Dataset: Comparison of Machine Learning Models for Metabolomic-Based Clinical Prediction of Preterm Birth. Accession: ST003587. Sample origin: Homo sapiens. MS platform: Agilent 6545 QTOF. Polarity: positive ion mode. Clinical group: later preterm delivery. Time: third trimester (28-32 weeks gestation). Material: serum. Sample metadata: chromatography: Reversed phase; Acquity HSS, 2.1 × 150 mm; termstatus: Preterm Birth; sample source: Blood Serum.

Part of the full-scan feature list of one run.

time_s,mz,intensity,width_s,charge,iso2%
296,199.094,1.3e3,3,-,-
296,243.120,1.2e3,6,-,-
296,199.131,2.9e2,2,-,-
296,943.988,3.7e2,17,-,-
296,100.076,3.3e2,9,-,-
296,192.941,2.8e2,4,-,-
297,649.877,1.5e3,15,-,-
297,340.177,6.2e2,3,-,-
297,865.506,3.7e2,10,-,-
297,809.972,3.3e2,4,-,-
297,214.917,4.0e2,24,-,-
297,747.434,3.5e2,4,-,-
297,920.537,3.3e2,8,-,-
297,899.530,3.0e2,5,-,-
297,329.156,5.0e2,5,-,-
297,435.218,3.6e2,5,-,-
298,109.064,9.7e2,4,-,-
298,124.534,4.5e2,3,-,-
298,490.320,3.9e2,3,-,-
298,893.518,2.8e2,7,-,-
298,140.094,1.3e3,3,-,-
298,288.032,8.2e2,3,-,-
298,706.414,6.0e2,15,-,-
298,183.101,4.7e2,4,-,-
298,656.884,3.8e2,14,-,-
298,865.005,3.3e2,6,-,-
298,279.181,1.2e3,4,-,-
298,169.086,8.7e2,4,-,-
298,265.104,4.8e2,6,-,-
298,414.201,4.4e2,3,-,-
298,121.089,3.7e2,2,-,-
298,206.086,3.2e2,3,-,-
299,465.265,9.1e2,5,-,-
299,91.006,4.1e2,14,-,-
299,210.110,3.2e2,2,-,-
299,789.458,2.5e2,2,-,-
299,211.130,4.8e2,4,-,-
300,165.089,1.2e3,3,-,-
300,100.076,2.6e2,3,-,-
300,824.480,2.5e2,5,-,-
300,196.094,3.6e2,2,-,-
300,873.514,2.6e2,6,-,-
300,705.912,1.0e3,13,-,-
300,271.115,8.1e2,7,-,-
300,179.064,5.3e2,4,-,-
300,90.976,3.3e2,6,-,-
301,760.945,1.1e3,14,2,-
301,601.350,3.8e2,18,-,-
301,281.099,3.0e2,2,-,-
301,948.548,2.3e2,3,-,-
301,650.879,4.4e2,17,-,-
301,705.411,1.3e3,15,-,-
301,175.073,7.5e2,3,-,-
302,109.101,1.3e3,3,-,-
302,213.110,3.7e2,6,-,-
302,372.224,3.4e2,2,-,-
302,362.189,6.7e2,2,-,-
302,712.919,3.5e2,9,-,-
302,122.097,3.4e2,9,-,-
302,872.012,8.5e2,11,2,-
302,105.033,6.6e2,3,-,-
302,219.062,6.4e2,3,-,-
302,279.119,4.5e2,3,-,-
302,131.001,4.2e2,3,-,-
302,184.003,3.6e2,17,-,-
303,816.479,1.3e3,12,2,-
303,153.091,1.1e3,3,-,-
303,227.125,5.6e2,3,-,-
303,171.101,5.0e2,8,-,-
303,91.006,3.6e2,3,-,-
303,361.182,6.9e2,8,-,-
303,257.098,6.9e2,3,-,-
303,712.418,5.4e2,13,-,-
303,768.453,4.0e2,13,-,-
303,114.092,3.7e2,4,-,-
303,125.541,6.9e2,3,-,-
303,125.096,4.4e2,7,-,-
303,215.127,4.2e2,2,-,-
303,188.128,3.5e2,2,-,-
303,183.101,2.9e2,2,-,-
304,767.952,4.1e2,14,-,-
304,199.094,1.4e3,3,-,-
304,219.099,9.8e2,3,-,-
304,244.107,3.5e2,2,-,-
305,539.302,1.3e3,3,1,-
305,983.582,6.5e2,12,2,-
305,124.557,3.5e2,6,-,-
305,263.086,3.1e2,2,-,-
305,927.547,6.6e2,14,2,-
305,149.552,3.4e2,2,-,-
305,177.088,1.2e3,4,-,-
305,150.089,5.0e2,11,-,-
305,509.291,5.0e2,6,-,-
305,879.018,3.2e2,3,2,-
305,554.259,2.9e2,2,-,-
306,279.083,1.5e3,3,-,-
306,251.185,1.2e3,7,-,-
306,983.080,5.8e2,10,-,-
306,139.023,5.4e2,4,-,-
306,823.485,4.3e2,13,2,-
306,199.131,3.6e2,2,-,-
306,335.136,1.1e3,7,-,-
306,159.536,6.0e2,3,-,-
307,145.070,8.6e2,8,-,-
307,384.203,5.7e2,2,-,-
307,700.409,2.9e2,3,-,-
307,129.110,6.0e2,5,-,-
307,287.146,6.1e2,11,-,-
307,167.106,3.7e2,3,-,-
307,712.920,2.4e2,2,-,-
308,207.063,1.5e3,3,-,-
308,267.994,8.7e2,6,-,-
309,100.076,3.3e2,5,-,-
309,109.101,6.0e2,5,-,-
309,300.216,4.5e2,1,-,-
309,774.453,4.1e2,8,-,-
309,122.097,3.8e2,6,-,-
309,329.156,3.7e2,5,-,-
310,251.088,7.3e2,3,-,-
310,211.131,3.4e2,3,-,-
310,157.134,2.8e2,2,-,-
311,253.140,5.7e2,19,-,-
311,700.408,2.6e2,2,-,-
311,269.098,7.8e2,3,-,-
311,106.004,3.9e2,42,-,-
311,583.327,3.8e2,2,-,-
311,885.520,3.6e2,6,-,-
311,184.003,3.2e2,5,-,-
311,223.130,3.0e2,4,-,-
311,240.121,3.5e2,3,-,-
312,249.109,8.6e2,8,-,-
312,405.208,7.3e2,6,-,-
312,406.214,3.7e2,3,-,-
312,182.985,3.6e2,23,-,-
312,131.085,3.1e2,2,-,-
312,164.104,1.1e3,4,-,-
313,212.063,6.4e2,3,-,-
313,190.081,1.5e3,3,-,-
313,553.318,3.2e2,3,-,-
313,210.065,1.5e3,3,-,-
313,317.192,1.2e3,9,-,-
313,135.044,5.3e2,3,-,-
313,107.512,3.1e2,3,-,-
313,277.920,3.0e2,3,-,-
314,263.125,6.5e2,4,-,-
314,194.117,4.0e2,4,-,-
314,252.128,5.6e2,9,-,-
314,291.111,7.6e2,9,-,-
314,811.475,4.0e2,9,-,-
315,123.057,4.9e2,10,-,-
315,275.172,4.2e2,2,-,-
315,207.159,5.8e2,13,-,-
315,848.498,3.9e2,10,-,-
315,959.565,3.2e2,9,-,-
316,283.114,1.3e3,3,-,-
316,491.490,5.8e2,3,3,-
316,739.739,5.8e2,3,2,-
316,736.732,5.0e2,3,2,-
316,91.007,4.5e2,30,-,-
316,316.172,3.6e2,4,-,-
316,750.728,3.2e2,2,-,-
316,299.181,2.9e2,4,-,-
316,731.756,7.7e2,4,2,-
316,728.748,6.8e2,4,2,-
316,243.120,4.9e2,8,-,-
316,725.742,4.1e2,2,-,-
316,428.229,3.5e2,2,-,-
316,753.738,3.5e2,2,-,-
316,996.587,3.1e2,4,-,-
316,222.110,3.4e2,4,-,-
316,959.900,2.8e2,3,-,-
317,297.130,5.6e2,5,-,-
317,295.151,7.9e2,10,-,-
317,208.130,1.1e3,5,-,-
317,321.129,6.4e2,5,-,-
318,206.115,5.7e2,4,-,-
318,253.104,5.2e2,13,-,-
318,386.239,3.0e2,3,-,-
318,343.171,1.1e3,6,-,-
318,231.158,9.7e2,3,-,-
319,214.917,4.1e2,13,-,-
319,329.156,5.7e2,8,-,-
319,927.548,3.0e2,2,-,-
319,122.097,3.5e2,5,-,-
320,223.093,8.1e2,13,-,-
320,265.104,3.4e2,4,-,-
320,115.962,3.1e2,2,-,-
320,267.156,6.3e2,4,-,-
320,450.241,4.8e2,2,-,-
321,231.022,1.4e3,4,-,-
321,449.234,6.4e2,6,-,-
322,245.114,6.8e2,4,-,-
322,325.125,4.6e2,4,-,-
322,184.003,3.5e2,13,-,-
322,362.222,4.2e2,8,-,-
322,293.135,5.1e2,24,-,-
322,163.073,4.5e2,5,-,-
324,209.048,7.2e2,11,-,-
324,285.130,1.4e3,4,-,-
324,218.211,1.2e3,3,-,-
